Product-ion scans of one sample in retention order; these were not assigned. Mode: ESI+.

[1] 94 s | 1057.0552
Mass          Rel. Int. (%)
65.946        2.8
136.074       52.0
137.080       16.0
144.839       2.8
155.085       16.0
217.087       29.3
537.293       9.4
549.304       21.5
658.751       14.9
753.886       8.8
760.590       21.0
773.372       16.6
789.743       17.7
840.499       21.0
860.939       2.8
869.786       23.8
914.380       21.0
921.991       19.3
943.577       8.8
943.997       100.0
944.170       8.8
945.000       42.5
945.137       6.6
945.210       9.4
945.985       21.5
949.149       18.2
1039.985      19.9

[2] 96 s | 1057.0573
Mass          Rel. Int. (%)
113.933       36.2
120.867       29.0
136.070       100.0
154.830       16.7
423.360       21.0
574.125       27.5
637.672       25.4
693.984       16.7
699.769       29.7
755.746       31.9
831.992       18.1
841.446       8.7
865.934       26.1
899.969       33.3
932.216       24.6
942.979       9.4
943.901       27.5
943.992       97.1
944.923       29.7
944.988       31.2
945.223       14.5
945.554       10.9
946.001       21.0
992.496       5.8

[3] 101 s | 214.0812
Mass          Rel. Int. (%)
72.083        49.5
136.075       100.0
138.962       27.8
153.017       41.2
156.970       32.0
184.102       39.2
198.988       30.9

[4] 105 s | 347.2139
Mass          Rel. Int. (%)
105.133       38.3
117.057       46.1
118.861       38.3
132.085       55.5
133.087       36.7
134.836       32.8
144.074       100.0
145.087       34.4
155.060       36.7
156.081       34.4
159.084       33.6
167.062       37.5
173.105       64.8
175.132       33.6
180.077       70.3
187.126       47.7
211.125       63.3
212.128       47.7
226.145       39.8
227.182       37.5
231.094       50.8
232.090       71.9
233.105       70.3
234.116       40.6
245.110       32.8
247.117       65.6
248.121       39.1
257.113       56.2
259.125       89.1
275.144       35.2
285.138       35.9
286.141       56.2
290.167       41.4
291.167       38.3
294.833       35.2
304.195       36.7

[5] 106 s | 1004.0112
Mass          Rel. Int. (%)
90.025        11.0
306.046       5.5
317.146       27.5
392.874       31.9
527.311       37.4
541.047       9.9
568.721       35.2
663.101       35.2
668.715       51.7
695.711       42.8
725.694       30.8
745.586       59.3
770.696       43.9
808.955       25.3
809.113       41.7
943.989       100.0
944.281       22.0
944.995       37.4

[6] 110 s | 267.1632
Mass          Rel. Int. (%)
134.942       36.1
145.065       51.6
156.977       100.0
171.104       28.9
178.908       41.2
179.055       27.8
210.920       29.9
217.897       27.8

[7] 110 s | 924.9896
Mass          Rel. Int. (%)
52.923        2.8
107.966       2.9
153.005       3.2
165.191       3.7
187.946       3.0
203.063       3.2
229.912       4.9
236.966       2.8
237.944       2.7
248.927       3.7
249.006       3.2
250.911       2.8
259.931       3.1
321.927       6.0
341.930       4.0
433.936       4.4
453.946       11.4
504.951       3.4
545.949       3.1
565.959       9.2
566.966       4.4
567.743       2.8
584.925       2.8
649.872       3.5
677.987       10.9
678.970       2.8
678.989       3.6
693.523       3.0
720.267       5.0
732.874       2.9
751.107       2.8
764.118       3.3
789.995       14.5
791.058       2.8
922.012       100.0
923.014       43.0

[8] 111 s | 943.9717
Mass          Rel. Int. (%)
284.172       88.0
328.118       10.0
368.967       100.0
486.846       42.0
524.854       62.0
641.775       80.0
651.563       58.0
656.751       56.0
663.752       38.0
671.466       38.0
700.717       92.0
704.986       82.0
742.671       74.0
745.570       36.0
798.662       32.0
806.335       58.0
821.639       78.0
836.666       58.0
901.977       52.0
927.506       50.0
941.696       22.0

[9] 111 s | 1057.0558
Mass          Rel. Int. (%)
136.073       31.7
382.100       14.1
400.880       9.2
451.310       6.0
469.882       8.8
533.779       8.0
536.459       10.4
549.832       5.6
613.179       16.1
648.067       9.6
673.820       13.7
688.808       16.1
715.888       6.8
789.961       5.2
793.164       5.2
829.709       15.3
879.646       18.9
879.894       11.2
920.470       14.5
939.400       6.0
941.616       11.6
943.987       100.0
945.006       8.8
945.052       4.8
945.982       6.8
948.414       3.2
948.555       10.4
951.758       8.0
955.507       5.2
968.917       4.0
987.668       4.4
1009.948      9.6
1021.887      9.2
1040.017      12.0

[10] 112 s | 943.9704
Mass          Rel. Int. (%)
62.062        28.8
365.112       31.5
388.998       43.8
414.369       32.9
454.738       34.3
454.831       46.6
457.713       35.6
491.755       37.0
498.474       46.6
518.948       38.4
564.669       46.6
567.696       61.6
576.247       16.4
597.994       6.9
598.759       35.6
611.853       35.6
613.065       57.6
642.077       20.6
676.815       31.5
677.944       42.5
703.201       100.0
747.778       46.6
758.139       54.8
760.563       30.2
765.753       34.3
783.698       26.0
784.862       50.7
785.933       47.9
796.565       26.0
877.310       43.8
921.986       41.1
929.004       35.6
935.482       46.6

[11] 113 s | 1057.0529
Mass          Rel. Int. (%)
111.057       28.4
133.037       22.1
136.070       21.6
137.078       48.4
138.049       12.1
140.074       31.1
438.998       23.2
575.963       26.3
631.790       17.4
718.206       11.6
721.036       6.3
757.640       12.6
782.644       9.5
810.671       13.7
827.847       18.4
885.530       22.6
914.724       14.7
928.197       13.2
939.834       5.3
943.627       19.5
943.859       6.3
943.996       100.0
944.045       11.6
944.220       11.6
944.642       6.3
944.998       45.8
945.131       6.3
945.998       18.9

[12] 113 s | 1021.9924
Mass          Rel. Int. (%)
244.221       32.6
437.789       37.0
582.401       5.4
597.702       42.4
664.624       18.5
692.294       5.4
726.316       23.9
800.615       5.4
859.562       25.0
860.367       27.2
943.966       70.7
944.008       100.0
944.128       31.5
945.008       42.4
947.495       19.6

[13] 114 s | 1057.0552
Mass          Rel. Int. (%)
136.072       25.0
137.080       14.6
138.077       23.8
180.142       3.0
207.916       40.2
593.729       18.3
694.708       22.6
769.763       14.6
798.003       17.1
860.647       21.3
877.941       17.7
913.694       21.3
921.998       15.2
943.688       12.2
943.999       100.0
944.128       11.6
944.244       14.6
944.892       11.0
944.994       23.2
946.025       25.0
949.904       10.4
958.234       11.6
964.263       14.0
977.691       16.5

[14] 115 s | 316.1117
Mass          Rel. Int. (%)
73.020        20.5
107.013       27.6
107.048       25.6
107.073       14.1
114.009       25.0
119.084       8.3
120.081       29.5
123.085       28.2
136.089       17.9
142.025       24.4
154.011       20.5
154.068       24.4
157.014       21.8
175.994       28.9
195.102       10.3
197.084       31.4
208.112       17.3
216.109       32.1
217.043       25.6
220.916       24.4
225.086       21.2
231.041       21.2
235.073       21.2
237.107       24.4
256.094       27.6
257.066       19.9
259.129       20.5
260.053       100.0
260.884       22.4
263.059       13.5
265.797       17.9
274.149       28.9
300.088       21.8

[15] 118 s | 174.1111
Mass          Rel. Int. (%)
105.877       20.3
115.055       22.2
116.047       28.1
117.064       22.9
120.942       16.3
128.052       38.6
129.054       26.1
130.063       100.0
131.063       18.3
138.950       45.8
142.060       26.8
143.068       21.6
144.077       28.1
144.955       39.9
145.096       25.5
156.066       38.6
156.962       30.1
159.199       20.9
165.076       32.0
168.078       44.4
171.085       25.5

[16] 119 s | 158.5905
Mass          Rel. Int. (%)
106.959       100.0
110.132       96.3
115.970       85.2
116.969       25.9
117.062       48.1
120.940       48.1
134.931       57.4
135.139       24.1
142.985       70.4

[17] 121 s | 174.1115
Mass          Rel. Int. (%)
70.099        51.1
71.968        64.8
93.057        43.2
99.918        52.3
103.038       44.3
117.062       43.2
121.935       48.9
122.048       61.4
123.055       53.4
127.088       64.8
128.050       98.9
130.126       46.6
135.056       56.8
142.070       46.6
143.073       51.1
144.081       100.0
155.055       47.7
155.073       90.9
156.960       43.2
158.086       53.4
169.077       46.6
170.096       70.5

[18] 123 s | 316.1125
Mass          Rel. Int. (%)
97.093        36.2
103.048       45.8
105.064       47.9
107.046       42.6
132.080       51.1
139.985       45.8
141.023       50.0
147.084       45.8
154.019       9.6
156.009       30.9
161.083       54.3
164.111       29.8
196.073       36.2
197.083       94.7
198.088       46.8
199.061       55.3
201.043       56.4
217.023       37.2
223.093       46.8
230.053       61.7
231.056       38.3
231.086       39.4
231.992       46.8
233.051       45.8
233.112       22.3
245.105       49.0
256.091       41.5
256.174       16.0
260.060       100.0
262.059       37.2
268.334       24.5
273.122       39.4
276.061       30.9
285.146       59.6

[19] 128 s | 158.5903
Mass          Rel. Int. (%)
86.912        42.5
90.036        72.6
93.039        64.4
94.955        39.7
101.952       67.1
104.046       45.2
114.039       68.5
115.055       23.3
116.967       47.9
117.060       63.0
120.966       67.1
127.052       68.5
128.043       78.1
128.154       15.1
129.057       54.8
133.978       13.7
134.942       58.9
143.070       52.1
157.081       100.0

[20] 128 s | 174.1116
Mass          Rel. Int. (%)
62.060        23.3
103.052       68.9
106.065       53.7
115.057       32.8
116.051       47.6
117.060       49.0
118.064       29.4
124.066       19.9
128.049       74.3
129.058       50.3
130.065       84.5
131.071       30.7
132.079       26.7
135.059       24.7
142.064       25.7
143.072       78.4
144.080       100.0
146.062       24.3
157.090       32.1
168.085       27.4
171.091       29.1

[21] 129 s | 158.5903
Mass          Rel. Int. (%)
88.950        70.6
97.976        75.3
102.040       31.8
103.052       100.0
115.051       40.0
116.050       65.9
118.078       49.4
118.939       38.8
121.045       63.5
122.043       43.5
123.037       47.1
127.081       69.4
128.048       50.6
129.057       63.5
135.055       58.8
143.075       32.9
144.082       61.2
145.084       49.4
151.052       45.9
154.058       70.6

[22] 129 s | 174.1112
Mass          Rel. Int. (%)
102.040       16.9
108.033       9.9
115.053       37.4
116.051       52.7
117.062       28.4
118.064       13.8
121.045       9.6
122.050       10.5
128.049       65.1
129.057       24.9
130.065       100.0
131.073       18.1
132.081       29.5
136.061       9.4
140.060       9.7
142.067       20.7
143.072       48.4
144.080       69.6
145.081       9.7
157.073       12.3
157.094       10.9
167.077       11.1
170.094       20.4

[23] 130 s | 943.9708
Mass          Rel. Int. (%)
344.735       81.4
411.922       58.1
423.798       55.8
489.503       97.7
511.845       95.3
587.291       88.4
602.251       58.1
607.799       65.1
669.838       65.1
703.697       34.9
737.656       51.2
761.694       48.8
766.756       83.7
784.661       58.1
909.969       100.0
926.488       44.2

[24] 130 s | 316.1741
Mass          Rel. Int. (%)
98.098        21.6
107.058       24.1
120.050       30.2
132.061       25.3
136.889       33.3
141.025       27.1
143.025       25.3
143.068       26.5
161.081       32.7
165.013       25.9
169.069       21.6
174.119       23.5
192.945       24.7
194.186       34.0
210.897       29.6
217.058       29.0
231.089       23.5
232.095       22.2
233.106       29.6
234.951       30.2
243.087       21.6
256.053       22.2
256.101       40.1
257.104       100.0
258.070       27.8
258.118       21.0
259.121       53.1
260.062       24.1
260.120       21.6
260.894       38.9
261.056       43.8
269.042       40.1
269.108       21.0
270.111       29.0
285.129       44.4
289.359       29.6

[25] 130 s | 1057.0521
Mass          Rel. Int. (%)
61.017        22.0
133.996       16.9
136.072       59.3
138.035       16.9
291.866       14.1
344.336       7.9
405.797       2.8
543.229       29.4
594.753       22.6
616.658       12.4
716.756       8.5
757.678       20.9
813.740       2.8
841.377       26.6
893.568       14.7
937.895       10.2
938.419       18.1
942.618       20.3
943.755       20.9
943.996       100.0
944.984       21.5
945.052       20.9
945.627       7.3
946.901       8.5
977.909       16.9

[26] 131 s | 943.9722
Mass          Rel. Int. (%)
318.079       90.7
332.810       100.0
504.755       44.4
548.596       42.6
559.761       87.0
566.709       63.0
655.695       63.0
659.947       42.6
684.812       72.2
687.163       83.3
706.313       29.6
722.169       90.7
818.743       18.5
903.334       25.9
920.119       27.8
935.256       22.2

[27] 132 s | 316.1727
Mass          Rel. Int. (%)
64.919        27.4
115.055       28.9
126.013       32.6
130.065       26.7
151.039       40.7
156.016       26.7
159.099       45.2
167.033       33.3
170.098       30.4
173.104       34.1
185.100       35.5
197.084       77.1
202.904       30.4
209.112       29.6
211.105       51.9
215.051       38.5
217.088       34.8
223.935       28.9
231.088       32.6
233.100       28.9
241.086       27.4
248.842       43.0
254.151       33.3
256.100       62.2
258.047       28.1
259.124       53.3
260.057       100.0
260.120       30.4
262.052       31.1
269.101       30.4
272.737       35.5
273.138       33.3
285.156       32.6
286.148       33.3
292.932       27.4
316.175       48.1

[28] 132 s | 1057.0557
Mass          Rel. Int. (%)
99.088        21.6
103.884       8.6
136.072       100.0
137.074       38.8
138.025       31.0
335.328       37.9
335.845       25.9
489.718       8.6
670.878       15.5
702.826       23.3
710.636       27.6
807.635       25.9
843.011       12.9
879.912       26.7
929.252       19.8
936.444       7.8
943.990       85.4
944.978       27.6
946.024       31.9
946.563       25.0
946.998       38.8
957.587       11.2
973.935       22.4
1015.914      17.2

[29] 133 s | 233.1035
Mass          Rel. Int. (%)
100.903       4.2
106.017       21.9
116.982       41.2
130.062       47.9
131.891       21.9
168.922       33.6
176.058       30.2
180.921       29.4
182.937       38.6
189.066       34.4
196.007       18.5
202.058       10.9
203.077       31.1
204.094       31.1
212.966       31.9
217.073       33.6
218.086       25.2
219.092       100.0
231.091       100.0
233.107       25.2

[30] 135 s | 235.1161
Mass          Rel. Int. (%)
96.104        2.8
102.012       21.5
106.978       19.3
117.058       19.3
122.098       33.7
124.972       21.0
134.940       17.1
149.028       21.0
150.964       23.2
158.918       21.0
160.912       27.1
168.927       18.8
174.932       13.3
176.084       21.5
184.970       25.4
191.048       3.9
196.922       32.1
203.073       21.0
204.071       20.4
205.082       21.5
217.095       20.4
218.939       26.0
219.099       33.7
220.095       43.1
231.090       18.2
232.100       100.0
233.112       34.8

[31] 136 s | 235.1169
Mass          Rel. Int. (%)
104.956       27.4
107.050       51.6
115.053       34.7
116.043       29.0
120.959       37.9
123.975       29.0
131.086       20.2
133.060       25.8
134.933       34.7
141.996       32.3
142.084       14.5
150.905       28.2
150.964       27.4
158.933       29.8
166.206       32.3
167.069       38.7
168.922       35.5
177.065       25.8
180.921       20.2
183.862       32.3
191.070       36.3
198.840       25.8
198.938       33.9
204.086       32.3
206.095       32.3
216.074       45.2
216.947       23.4
218.095       33.1
219.099       40.3
220.091       38.7
231.090       100.0
232.104       98.4
233.105       64.5

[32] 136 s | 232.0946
Mass          Rel. Int. (%)
106.945       62.7
130.083       94.9
146.057       54.2
147.095       91.5
160.912       62.7
167.082       100.0
168.922       45.8
169.937       59.3
176.063       54.2
184.962       50.8
190.067       59.3
191.948       40.7
198.927       59.3
206.098       55.9
214.063       66.1

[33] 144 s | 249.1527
Mass          Rel. Int. (%)
97.064        42.4
134.088       72.8
136.070       100.0
188.028       29.3
231.086       16.3
246.893       41.3

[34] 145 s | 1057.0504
Mass          Rel. Int. (%)
77.034        26.7
120.981       27.9
136.074       45.3
137.073       30.2
262.140       2.9
402.931       8.1
514.564       9.3
597.994       8.1
614.909       23.3
628.757       14.5
691.559       14.5
758.544       12.2
796.048       24.4
834.721       18.6
835.521       7.0
922.028       12.2
942.227       22.1
943.755       8.7
943.989       100.0
944.077       21.5
944.636       7.6
944.988       29.1
945.327       7.6
945.651       21.5
945.982       17.4
947.930       7.0
948.230       8.7
949.481       12.8
949.837       19.2
950.198       14.5
1021.912      18.0
1039.921      24.4
1043.621      7.6

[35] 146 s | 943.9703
Mass          Rel. Int. (%)
386.478       81.3
451.488       100.0
588.817       75.0
615.645       93.8
647.835       73.0
658.732       56.3
710.960       56.3
713.712       54.2
727.733       47.9
735.906       66.7
750.295       75.0
761.865       50.0
762.354       91.7
764.399       10.4
791.596       54.2
837.559       91.7
841.683       73.0
862.997       73.0
893.140       91.7
895.050       50.0
901.140       50.0
902.013       58.4

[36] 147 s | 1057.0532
Mass          Rel. Int. (%)
136.073       17.9
136.898       5.1
136.994       12.0
139.052       6.0
486.952       13.7
638.240       2.1
661.160       23.1
662.691       13.7
741.174       4.3
818.539       11.1
840.661       12.8
868.789       20.1
879.983       13.7
943.847       12.8
943.991       100.0
944.269       15.8
944.410       6.0
944.989       7.3
945.211       8.1
945.440       12.0
945.970       12.4
946.038       9.4
949.628       8.1
950.616       4.3
953.189       4.7
975.981       6.8
1009.904      16.2
1021.894      12.4
1039.909      11.1

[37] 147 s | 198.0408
Mass          Rel. Int. (%)
60.085        46.9
112.949       37.7
120.941       41.8
138.959       36.7
156.963       100.0
174.968       32.6
176.973       27.5
186.935       45.9
192.981       39.8

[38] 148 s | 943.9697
Mass          Rel. Int. (%)
324.745       8.8
395.471       77.2
565.980       52.6
589.942       100.0
605.940       52.6
612.158       35.1
629.471       50.9
634.038       8.8
695.144       64.9
721.678       15.8
733.769       61.4
739.171       57.9
757.591       64.9
815.017       38.6
816.308       45.6
821.982       61.4
827.097       31.6
835.861       43.9
856.041       42.1
866.743       70.2
926.458       26.3
941.061       33.3

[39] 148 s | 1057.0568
Mass          Rel. Int. (%)
73.031        21.5
132.116       17.7
136.070       50.8
138.077       18.5
242.067       11.5
424.770       10.8
430.747       10.8
545.886       14.6
581.508       10.8
592.561       15.4
609.728       18.8
625.587       16.1
647.698       11.2
677.991       12.3
726.627       11.2
768.107       18.5
791.624       10.0
815.125       14.6
871.067       9.2
874.471       13.8
880.013       9.2
914.537       10.8
918.285       13.5
921.998       9.6
924.006       13.1
926.797       10.4
942.233       9.2
943.804       13.8
943.990       100.0
945.001       33.5
945.756       9.6
945.958       8.5
946.999       8.5
957.760       20.0
1028.758      15.8
1037.715      18.8

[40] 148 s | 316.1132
Mass          Rel. Int. (%)
76.927        33.9
105.068       30.6
107.048       72.6
123.081       25.8
126.011       32.3
133.104       37.1
141.011       20.2
143.016       41.1
145.113       34.7
154.017       100.0
156.012       29.0
161.921       32.3
163.113       40.3
174.114       34.7
190.026       41.9
193.978       29.0
197.025       41.1
197.095       35.5
198.077       25.0
211.117       33.9
215.890       32.3
219.098       25.0
232.775       21.0
241.071       52.4
255.060       24.2
259.119       18.5
260.054       91.1
262.046       72.6
263.925       40.3
266.125       18.5
273.162       37.9
274.057       35.5
301.072       29.0
313.210       32.3
314.239       20.2
316.115       29.0

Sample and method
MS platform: maXis
Dose: 10 µM
Run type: standard
Extract: methanol
Data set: NIH Pharmacologically Active Library
